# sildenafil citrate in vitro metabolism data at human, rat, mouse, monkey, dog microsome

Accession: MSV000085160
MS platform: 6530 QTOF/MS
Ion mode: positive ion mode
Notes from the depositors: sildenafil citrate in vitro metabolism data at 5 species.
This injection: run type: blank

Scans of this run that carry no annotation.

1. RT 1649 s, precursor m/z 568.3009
|Ion m/z|Relative|
|---:|---:|
|507.259|43|
|470.758|56|
|467.889|66|
|430.676|52|
|378.371|171|
|368.794|51|
|357.251|58|
|317.749|54|
|316.841|69|
|315.820|57|
|274.866|48|
|256.888|118|
|250.861|44|
|249.841|62|
|218.903|46|
|194.014|45|
|188.915|42|
|174.915|75|
|172.922|84|
|154.968|41|
|144.874|56|
|100.048|999|

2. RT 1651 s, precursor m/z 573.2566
|Ion m/z|Relative|
|---:|---:|
|573.255|999|
|501.238|142|
|485.201|40|
|426.801|26|
|359.276|30|
|345.143|23|
|344.139|83|
|343.137|302|
|340.282|20|
|333.828|23|
|332.723|28|
|290.835|37|
|280.895|19|
|271.113|50|
|262.837|18|
|252.864|24|
|240.803|31|
|231.896|17|
|207.855|18|
|203.861|23|
|178.879|26|
|162.867|18|

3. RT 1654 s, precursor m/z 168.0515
|Ion m/z|Relative|
|---:|---:|
|121.962|342|
|108.078|999|
|102.901|366|
|100.965|300|

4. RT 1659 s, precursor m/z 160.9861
|Ion m/z|Relative|
|---:|---:|
|154.179|71|
|144.154|89|
|139.931|57|
|129.986|58|
|127.045|294|
|123.865|64|
|120.837|90|
|106.068|351|
|102.009|217|
|101.024|121|
|100.956|999|

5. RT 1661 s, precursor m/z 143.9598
|Ion m/z|Relative|
|---:|---:|
|108.012|64|
|102.953|258|
|101.015|84|
|100.959|999|
|100.081|84|

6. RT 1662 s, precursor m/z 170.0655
|Ion m/z|Relative|
|---:|---:|
|155.887|163|
|149.159|161|
|136.908|398|
|129.967|597|
|127.050|999|
|126.832|161|
|124.141|135|
|121.892|177|
|102.012|674|

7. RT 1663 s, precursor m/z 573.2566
|Ion m/z|Relative|
|---:|---:|
|573.255|999|
|502.234|46|
|501.237|96|
|448.663|19|
|387.745|24|
|381.817|19|
|367.793|24|
|366.743|18|
|364.292|24|
|344.139|65|
|343.792|33|
|343.138|217|
|325.126|26|
|290.851|18|
|271.124|39|
|230.952|24|
|217.912|17|
|209.072|21|
|165.860|24|
|136.060|17|
|120.873|30|
|118.874|29|

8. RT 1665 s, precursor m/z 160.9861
|Ion m/z|Relative|
|---:|---:|
|151.011|75|
|137.149|81|
|136.048|127|
|135.902|462|
|122.942|162|
|117.960|146|
|116.061|356|
|103.043|392|
|100.951|999|

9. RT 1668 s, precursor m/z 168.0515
|Ion m/z|Relative|
|---:|---:|
|157.959|105|
|141.932|176|
|122.984|178|
|114.042|133|
|105.143|121|
|105.018|999|
|102.960|489|
|102.046|494|

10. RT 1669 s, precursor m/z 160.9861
|Ion m/z|Relative|
|---:|---:|
|132.976|89|
|121.083|654|
|117.048|715|
|114.947|375|
|106.061|547|
|104.930|116|
|102.951|91|
|101.944|156|
|100.961|999|

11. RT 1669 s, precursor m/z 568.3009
|Ion m/z|Relative|
|---:|---:|
|536.713|49|
|445.201|56|
|418.771|65|
|386.787|60|
|336.813|56|
|328.872|49|
|324.296|94|
|321.796|52|
|270.943|93|
|268.941|73|
|268.848|59|
|252.859|84|
|250.861|54|
|246.846|55|
|244.869|62|
|236.815|63|
|217.920|57|
|185.961|99|
|182.962|108|
|156.973|56|
|101.047|163|
|100.047|999|

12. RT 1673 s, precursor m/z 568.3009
|Ion m/z|Relative|
|---:|---:|
|403.275|66|
|380.807|66|
|380.711|83|
|360.255|118|
|353.989|99|
|342.755|96|
|335.187|136|
|321.840|100|
|311.870|98|
|309.781|66|
|306.790|180|
|270.936|72|
|266.809|70|
|250.852|76|
|216.914|91|
|204.857|91|
|188.860|85|
|161.877|93|
|160.868|80|
|142.908|68|
|101.048|91|
|100.048|999|

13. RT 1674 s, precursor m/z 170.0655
|Ion m/z|Relative|
|---:|---:|
|156.856|73|
|121.090|126|
|116.110|126|
|104.951|804|
|101.071|72|
|100.953|999|

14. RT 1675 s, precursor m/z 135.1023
|Ion m/z|Relative|
|---:|---:|
|121.089|898|
|120.077|408|
|117.989|77|
|117.962|199|
|105.033|91|
|104.953|999|
|100.951|531|

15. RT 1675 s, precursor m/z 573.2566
|Ion m/z|Relative|
|---:|---:|
|573.254|999|
|502.230|31|
|501.239|170|
|442.697|21|
|414.232|25|
|413.178|35|
|380.262|24|
|354.812|39|
|344.145|54|
|343.136|346|
|322.805|24|
|271.112|39|
|253.101|42|
|252.854|41|
|236.810|48|
|216.918|21|
|210.911|31|
|182.962|35|
|160.866|26|
|126.974|23|
|120.868|45|
|118.872|26|

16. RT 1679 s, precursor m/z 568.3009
|Ion m/z|Relative|
|---:|---:|
|435.238|65|
|405.748|85|
|395.830|64|
|382.326|79|
|373.810|59|
|340.301|98|
|335.186|64|
|324.785|56|
|316.824|100|
|304.891|56|
|303.342|64|
|292.834|63|
|290.839|80|
|280.799|97|
|271.852|59|
|252.862|102|
|250.862|108|
|218.910|67|
|178.952|69|
|121.060|59|
|101.049|111|
|100.047|999|

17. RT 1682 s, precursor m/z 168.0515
|Ion m/z|Relative|
|---:|---:|
|139.109|189|
|138.889|412|
|137.176|134|
|136.139|130|
|120.908|119|
|118.065|948|
|114.954|192|
|100.950|999|

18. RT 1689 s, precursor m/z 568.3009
|Ion m/z|Relative|
|---:|---:|
|485.751|91|
|399.828|87|
|325.814|75|
|316.758|76|
|315.831|102|
|304.882|83|
|303.926|73|
|292.836|128|
|252.862|92|
|249.843|88|
|248.849|73|
|240.843|87|
|238.805|93|
|216.912|120|
|205.865|87|
|188.888|91|
|178.875|158|
|158.871|87|
|144.904|107|
|140.993|112|
|101.047|125|
|100.047|999|

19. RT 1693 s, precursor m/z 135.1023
|Ion m/z|Relative|
|---:|---:|
|130.956|251|
|121.093|585|
|108.052|132|
|107.044|167|
|106.898|88|
|104.956|999|
|100.955|337|

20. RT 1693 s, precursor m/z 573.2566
|Ion m/z|Relative|
|---:|---:|
|573.255|999|
|502.235|28|
|501.229|190|
|485.208|45|
|433.872|32|
|389.734|23|
|380.207|27|
|354.897|31|
|351.768|24|
|344.142|73|
|343.137|325|
|342.794|21|
|326.132|20|
|324.795|37|
|271.113|46|
|218.898|25|
|216.909|23|
|209.852|25|
|204.853|57|
|180.867|20|
|172.924|32|
|144.868|26|

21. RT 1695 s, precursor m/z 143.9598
|Ion m/z|Relative|
|---:|---:|
|107.983|118|
|104.940|358|
|104.052|999|
|102.081|91|
|100.955|500|

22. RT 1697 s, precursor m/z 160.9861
|Ion m/z|Relative|
|---:|---:|
|156.011|64|
|136.895|75|
|133.923|49|
|130.927|84|
|124.966|48|
|123.909|49|
|121.094|70|
|120.074|370|
|116.949|52|
|113.038|87|
|107.070|271|
|102.936|265|
|101.006|74|
|100.956|999|

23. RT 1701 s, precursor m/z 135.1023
|Ion m/z|Relative|
|---:|---:|
|132.022|71|
|121.090|357|
|104.954|999|
|104.907|76|
|101.998|89|
|101.959|294|
|100.957|394|

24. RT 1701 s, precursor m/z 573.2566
|Ion m/z|Relative|
|---:|---:|
|573.252|999|
|502.221|41|
|501.240|74|
|443.712|20|
|387.774|24|
|363.801|19|
|361.819|29|
|344.141|33|
|343.138|141|
|338.285|30|
|313.915|23|
|279.894|22|
|271.116|49|
|253.099|23|
|252.859|26|
|240.803|24|
|216.916|75|
|182.964|22|
|182.130|21|
|172.924|23|
|159.864|24|
|100.046|31|

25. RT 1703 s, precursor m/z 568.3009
|Ion m/z|Relative|
|---:|---:|
|438.790|55|
|350.301|51|
|342.683|56|
|340.930|60|
|338.864|62|
|312.832|64|
|293.830|54|
|292.839|109|
|220.893|58|
|218.909|119|
|216.915|59|
|205.872|83|
|194.853|103|
|188.856|100|
|182.958|68|
|165.864|105|
|160.864|68|
|144.985|75|
|126.978|80|
|118.870|113|
|101.049|138|
|100.047|999|

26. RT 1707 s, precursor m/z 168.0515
|Ion m/z|Relative|
|---:|---:|
|164.988|212|
|126.955|999|
|116.063|549|
|112.093|194|
|108.961|795|

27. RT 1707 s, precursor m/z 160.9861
|Ion m/z|Relative|
|---:|---:|
|117.961|192|
|109.005|77|
|104.990|108|
|104.956|392|
|103.052|246|
|101.045|363|
|100.957|999|

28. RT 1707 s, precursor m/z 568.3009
|Ion m/z|Relative|
|---:|---:|
|377.227|60|
|340.278|88|
|328.778|60|
|316.157|90|
|309.770|54|
|309.286|95|
|306.784|93|
|290.848|165|
|289.780|105|
|287.860|58|
|228.946|93|
|207.998|57|
|205.868|81|
|200.939|97|
|184.964|86|
|182.965|88|
|161.871|66|
|142.912|64|
|127.076|63|
|118.871|57|
|101.049|77|
|100.047|999|

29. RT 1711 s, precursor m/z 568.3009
|Ion m/z|Relative|
|---:|---:|
|398.726|45|
|392.721|48|
|385.749|57|
|347.750|47|
|340.826|44|
|326.764|74|
|252.855|83|
|248.850|49|
|242.801|43|
|238.803|41|
|236.808|116|
|211.850|48|
|204.859|72|
|183.968|49|
|164.866|68|
|143.960|47|
|143.071|73|
|116.877|99|
|100.049|999|

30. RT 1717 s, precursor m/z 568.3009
|Ion m/z|Relative|
|---:|---:|
|436.677|100|
|420.850|79|
|408.747|102|
|406.819|74|
|403.711|87|
|355.225|76|
|338.831|78|
|326.794|93|
|292.841|163|
|278.886|94|
|277.886|96|
|226.849|138|
|218.843|79|
|216.912|221|
|186.045|78|
|166.861|89|
|164.862|87|
|162.994|153|
|162.864|122|
|143.068|92|
|101.048|187|
|100.047|999|

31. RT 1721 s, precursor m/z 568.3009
|Ion m/z|Relative|
|---:|---:|
|531.994|65|
|475.280|82|
|412.781|65|
|409.743|76|
|379.725|78|
|376.892|68|
|372.778|91|
|367.244|130|
|344.252|88|
|328.781|81|
|309.351|79|
|284.160|67|
|270.826|75|
|256.889|94|
|229.892|91|
|218.903|136|
|209.855|77|
|207.857|181|
|204.856|116|
|192.810|66|
|182.963|98|
|100.049|999|

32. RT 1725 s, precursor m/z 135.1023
|Ion m/z|Relative|
|---:|---:|
|122.488|65|
|113.631|54|
|108.593|60|
|106.066|679|
|104.954|999|
|102.258|100|

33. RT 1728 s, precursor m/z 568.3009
|Ion m/z|Relative|
|---:|---:|
|537.703|50|
|475.747|46|
|447.681|69|
|344.788|55|
|334.834|50|
|308.234|65|
|304.876|59|
|294.841|78|
|290.840|62|
|285.773|48|
|250.866|52|
|217.921|52|
|204.855|46|
|192.806|67|
|171.059|48|
|162.958|48|
|162.859|70|
|146.866|71|
|128.911|45|
|122.864|66|
|101.053|198|
|100.048|999|

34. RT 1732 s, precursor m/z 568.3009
|Ion m/z|Relative|
|---:|---:|
|439.783|71|
|402.217|60|
|354.998|60|
|337.359|106|
|328.282|62|
|326.791|63|
|306.724|81|
|292.839|159|
|267.031|72|
|266.944|65|
|222.909|76|
|216.919|86|
|210.904|66|
|207.860|122|
|192.805|65|
|184.960|89|
|178.878|212|
|172.931|82|
|146.866|66|
|143.067|66|
|101.048|145|
|100.048|999|

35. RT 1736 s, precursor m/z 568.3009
|Ion m/z|Relative|
|---:|---:|
|489.768|51|
|486.782|63|
|445.704|59|
|406.802|54|
|335.394|49|
|328.256|57|
|317.788|47|
|308.338|58|
|292.849|68|
|290.840|48|
|260.857|54|
|250.854|137|
|249.851|57|
|234.883|46|
|207.861|46|
|178.877|57|
|162.866|46|
|143.068|64|
|118.869|76|
|116.876|59|
|101.051|129|
|100.049|999|

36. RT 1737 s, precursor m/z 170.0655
|Ion m/z|Relative|
|---:|---:|
|164.055|107|
|159.875|186|
|144.863|96|
|140.935|999|
|123.130|83|
|110.958|434|
|102.950|94|
|101.092|96|

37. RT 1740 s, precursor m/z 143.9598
|Ion m/z|Relative|
|---:|---:|
|132.129|81|
|126.741|284|
|115.052|999|
|110.691|80|
|100.953|835|

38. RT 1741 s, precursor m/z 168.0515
|Ion m/z|Relative|
|---:|---:|
|157.940|105|
|142.952|96|
|126.050|109|
|124.973|110|
|103.128|76|
|102.958|367|
|100.956|999|

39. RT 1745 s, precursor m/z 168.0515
|Ion m/z|Relative|
|---:|---:|
|141.963|307|
|138.055|225|
|132.869|999|
|114.968|511|
|102.951|438|

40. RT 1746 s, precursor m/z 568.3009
|Ion m/z|Relative|
|---:|---:|
|521.380|87|
|484.212|70|
|469.858|65|
|418.892|124|
|393.735|73|
|376.759|89|
|362.280|68|
|344.805|64|
|313.826|84|
|308.307|74|
|272.833|110|
|250.877|68|
|239.800|63|
|206.857|90|
|202.868|84|
|161.874|65|
|160.866|83|
|154.944|84|
|125.063|95|
|116.875|63|
|101.048|185|
|100.047|999|

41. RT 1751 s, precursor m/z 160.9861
|Ion m/z|Relative|
|---:|---:|
|148.817|40|
|124.970|157|
|119.114|45|
|104.048|48|
|102.953|56|
|101.953|210|
|100.958|999|

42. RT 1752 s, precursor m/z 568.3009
|Ion m/z|Relative|
|---:|---:|
|480.832|52|
|458.654|60|
|424.714|69|
|399.756|81|
|389.774|155|
|377.751|69|
|377.663|58|
|359.792|58|
|350.743|54|
|346.702|62|
|306.794|69|
|250.862|53|
|234.804|60|
|216.921|95|
|207.860|111|
|204.861|70|
|172.924|90|
|162.988|69|
|158.872|65|
|142.915|68|
|101.049|103|
|100.047|999|

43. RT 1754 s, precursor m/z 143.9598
|Ion m/z|Relative|
|---:|---:|
|132.678|155|
|131.202|58|
|115.869|67|
|113.352|54|
|101.340|72|
|100.955|999|

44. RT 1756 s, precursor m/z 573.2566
|Ion m/z|Relative|
|---:|---:|
|573.255|999|
|502.235|25|
|501.237|168|
|361.352|20|
|344.141|77|
|343.138|267|
|337.752|33|
|331.896|25|
|328.789|28|
|326.785|23|
|271.111|38|
|256.887|23|
|253.106|34|
|236.779|28|
|216.913|20|
|204.866|34|
|190.857|26|
|184.956|34|
|172.915|22|
|160.870|46|
|144.914|26|
|120.041|26|

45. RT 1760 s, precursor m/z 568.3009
|Ion m/z|Relative|
|---:|---:|
|405.743|106|
|389.710|84|
|365.739|86|
|362.803|73|
|315.736|82|
|292.839|94|
|277.846|131|
|274.826|99|
|254.854|92|
|252.871|159|
|234.892|84|
|232.896|72|
|216.910|86|
|205.866|109|
|204.863|90|
|188.862|165|
|186.865|76|
|182.961|95|
|164.987|71|
|116.875|134|
|101.047|176|
|100.047|999|

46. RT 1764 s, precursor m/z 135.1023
|Ion m/z|Relative|
|---:|---:|
|105.958|658|
|105.008|108|
|104.954|999|
|103.941|224|
|101.939|81|

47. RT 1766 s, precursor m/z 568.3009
|Ion m/z|Relative|
|---:|---:|
|422.791|148|
|380.775|117|
|348.780|124|
|339.785|148|
|326.783|245|
|284.156|188|
|274.853|90|
|261.796|130|
|257.887|102|
|252.857|92|
|250.864|89|
|248.843|185|
|238.821|118|
|224.871|103|
|216.907|157|
|188.861|109|
|172.921|221|
|162.863|208|
|158.868|90|
|123.057|113|
|116.878|286|
|100.048|999|

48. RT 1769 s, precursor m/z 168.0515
|Ion m/z|Relative|
|---:|---:|
|164.819|83|
|142.831|114|
|136.894|82|
|122.945|212|
|104.015|447|
|102.909|99|
|101.956|363|
|100.954|999|

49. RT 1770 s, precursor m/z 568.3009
|Ion m/z|Relative|
|---:|---:|
|474.756|85|
|390.750|111|
|384.751|87|
|380.812|92|
|366.749|88|
|341.862|107|
|341.254|225|
|314.846|82|
|292.839|100|
|258.888|143|
|250.851|84|
|248.850|194|
|246.846|94|
|236.918|87|
|232.914|92|
|211.002|83|
|208.914|146|
|182.962|100|
|162.854|105|
|160.866|113|
|143.066|124|
|100.047|999|

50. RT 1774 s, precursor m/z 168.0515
|Ion m/z|Relative|
|---:|---:|
|157.101|74|
|130.068|999|
|123.932|606|
|122.963|228|
|107.042|512|
|101.991|76|
|101.947|80|
|100.957|215|

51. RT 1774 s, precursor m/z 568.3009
|Ion m/z|Relative|
|---:|---:|
|452.751|57|
|420.836|67|
|409.689|75|
|386.244|57|
|354.749|102|
|320.290|63|
|318.863|68|
|310.839|60|
|308.779|90|
|306.822|72|
|305.750|58|
|292.836|61|
|252.862|84|
|222.942|57|
|218.894|82|
|216.917|92|
|186.950|54|
|160.867|62|
|134.890|75|
|117.054|106|
|101.053|194|
|100.049|999|

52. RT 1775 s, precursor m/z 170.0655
|Ion m/z|Relative|
|---:|---:|
|164.835|77|
|134.904|152|
|126.974|86|
|124.024|60|
|113.017|398|
|112.975|223|
|110.059|347|
|108.844|77|
|105.077|67|
|100.959|999|

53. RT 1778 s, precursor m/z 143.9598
|Ion m/z|Relative|
|---:|---:|
|134.693|53|
|124.872|124|
|112.547|100|
|102.946|306|
|100.956|999|

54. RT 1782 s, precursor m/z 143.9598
|Ion m/z|Relative|
|---:|---:|
|122.956|77|
|115.052|474|
|109.963|227|
|105.066|145|
|105.039|393|
|100.956|999|

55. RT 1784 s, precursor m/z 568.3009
|Ion m/z|Relative|
|---:|---:|
|452.730|100|
|435.748|126|
|421.266|91|
|391.305|101|
|359.787|125|
|342.821|151|
|336.244|111|
|316.853|114|
|292.837|125|
|290.828|118|
|280.807|118|
|216.853|99|
|202.858|150|
|202.118|148|
|190.873|127|
|182.957|110|
|162.865|135|
|156.972|189|
|154.970|164|
|111.960|95|
|101.047|367|
|100.047|999|

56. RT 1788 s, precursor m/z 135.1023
|Ion m/z|Relative|
|---:|---:|
|122.089|365|
|121.083|320|
|120.971|56|
|120.081|336|
|118.110|75|
|109.936|93|
|104.957|999|
|102.947|88|

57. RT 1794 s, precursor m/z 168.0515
|Ion m/z|Relative|
|---:|---:|
|158.019|100|
|156.922|209|
|147.994|110|
|146.848|100|
|133.863|100|
|120.939|469|
|115.058|289|
|100.956|999|

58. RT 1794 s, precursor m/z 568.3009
|Ion m/z|Relative|
|---:|---:|
|420.871|87|
|417.830|176|
|373.738|105|
|372.828|100|
|354.793|93|
|353.784|112|
|344.881|149|
|324.826|164|
|296.894|211|
|292.835|184|
|290.834|118|
|252.855|112|
|250.862|172|
|250.790|174|
|202.862|126|
|174.915|95|
|162.865|86|
|162.058|107|
|144.925|128|
|130.070|120|
|101.054|100|
|100.049|999|

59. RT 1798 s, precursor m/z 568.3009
|Ion m/z|Relative|
|---:|---:|
|424.707|56|
|408.808|62|
|386.258|96|
|355.270|63|
|326.784|111|
|293.889|61|
|292.827|60|
|288.821|60|
|236.816|95|
|223.106|60|
|220.905|57|
|205.867|111|
|204.865|63|
|182.966|101|
|172.918|96|
|163.995|78|
|163.880|57|
|162.863|122|
|160.862|78|
|154.971|68|
|121.974|59|
|100.047|999|

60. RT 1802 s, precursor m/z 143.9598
|Ion m/z|Relative|
|---:|---:|
|116.084|264|
|116.054|999|
|103.956|94|
|102.931|81|
|101.996|77|
|100.958|420|

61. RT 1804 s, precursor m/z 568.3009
|Ion m/z|Relative|
|---:|---:|
|538.524|55|
|425.204|58|
|394.817|74|
|363.266|57|
|356.935|64|
|340.797|75|
|334.754|73|
|326.799|123|
|322.270|70|
|307.792|55|
|276.833|59|
|216.902|62|
|205.859|61|
|202.857|141|
|200.930|56|
|198.938|55|
|160.873|95|
|143.066|71|
|136.907|54|
|130.054|55|
|101.048|121|
|100.048|999|

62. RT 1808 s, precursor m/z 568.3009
|Ion m/z|Relative|
|---:|---:|
|531.141|85|
|362.860|64|
|352.909|75|
|351.827|90|
|334.217|76|
|326.786|73|
|312.910|78|
|296.842|72|
|294.839|96|
|271.945|66|
|250.857|78|
|208.908|80|
|207.854|102|
|205.861|69|
|202.862|88|
|181.127|124|
|164.857|121|
|142.909|69|
|132.875|213|
|130.917|95|
|102.965|90|
|100.049|999|

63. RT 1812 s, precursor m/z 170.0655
|Ion m/z|Relative|
|---:|---:|
|160.910|138|
|156.082|167|
|153.136|41|
|133.011|40|
|116.963|54|
|106.921|106|
|101.024|46|
|100.954|999|
|100.076|44|
